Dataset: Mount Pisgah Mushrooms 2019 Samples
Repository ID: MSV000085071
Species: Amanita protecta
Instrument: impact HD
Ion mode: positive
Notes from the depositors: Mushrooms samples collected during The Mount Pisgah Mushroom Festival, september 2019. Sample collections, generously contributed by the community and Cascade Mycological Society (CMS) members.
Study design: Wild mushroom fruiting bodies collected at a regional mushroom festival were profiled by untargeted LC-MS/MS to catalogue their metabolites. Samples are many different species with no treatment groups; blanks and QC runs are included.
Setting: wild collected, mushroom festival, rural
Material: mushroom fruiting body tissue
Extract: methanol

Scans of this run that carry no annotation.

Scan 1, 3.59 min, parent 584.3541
above 30% of base peak: 184.0527
10-30%: 104.0778, 584.3528
below 10%: 185.0562, 185.0757, 412.2021, 466.2524, 534.3166, 540.3436

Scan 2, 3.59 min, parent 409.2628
above 30% of base peak: 391.2514, 393.2671
10-30%: 149.0471, 167.0592, 184.0528, 223.1265, 375.2562, 394.2714, 409.2620
below 10%: 205.1150, 357.2454, 373.2410, 376.2588, 392.2562

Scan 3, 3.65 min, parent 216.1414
above 30% of base peak: 86.0650
10-30%: 120.0276, 146.0932
below 10%: 72.0468, 87.0683, 144.0192, 156.1154, 157.0407, 158.0472, 160.0389, 170.0488, 171.0558

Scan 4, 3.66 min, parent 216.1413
above 30% of base peak: 86.0650
10-30%: 120.0285, 146.0933
below 10%: 87.0684, 144.0199, 156.1156, 157.0405, 158.0477, 170.0473

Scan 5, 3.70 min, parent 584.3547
above 30% of base peak: 184.0528
10-30%: 104.0781, 412.2029, 584.3545
below 10%: 86.0654, 124.9733, 185.0565, 413.2083, 516.3060, 534.3160, 566.3438

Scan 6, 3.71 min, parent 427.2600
above 30% of base peak: 184.0527, 425.2455, 427.2603
10-30%: 118.0584, 425.2905
below 10%: 109.0728, 124.9747, 127.0065, 139.0252, 185.0777, 407.2480, 407.2813, 407.3182, 425.3277

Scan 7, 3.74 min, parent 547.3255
above 30% of base peak: 184.0528
10-30%: 104.0781
below 10%: 185.0589, 185.0768, 186.0848, 532.3019

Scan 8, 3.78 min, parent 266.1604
above 30% of base peak: 202.1398
10-30%: 106.0365, 118.0374, 121.0614, 146.0721, 158.0733, 174.1061, 203.1431, 230.1373, 253.1757
below 10%: 120.0536, 159.0809, 160.0889, 172.0907

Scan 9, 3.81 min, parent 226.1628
above 30% of base peak: 224.2030
10-30%: 108.0520, 166.1238, 167.1266
below 10%: 93.0286, 109.0477, 110.0517, 128.0447, 140.0450, 153.1134, 166.1007, 181.1460, 223.1998, 226.1630

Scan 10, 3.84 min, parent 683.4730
above 30% of base peak: 353.2206
10-30%: 351.2047, 354.2239
below 10%: 352.2082, 355.2267

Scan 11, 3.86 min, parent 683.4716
above 30% of base peak: 351.2051, 353.2203
10-30%: 184.0530, 352.2088, 354.2234, 640.3802
below 10%: 185.0778, 186.0848, 355.2304, 565.3453, 622.3685, 641.3832, 642.3884, 665.4366

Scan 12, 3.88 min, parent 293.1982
above 30% of base peak: 95.0549, 107.0561, 133.0749, 151.0890, 275.1886, 276.2190, 291.2344, 293.2009
10-30%: 81.0376, 91.0233, 95.0193, 131.0589, 145.0769, 277.2196
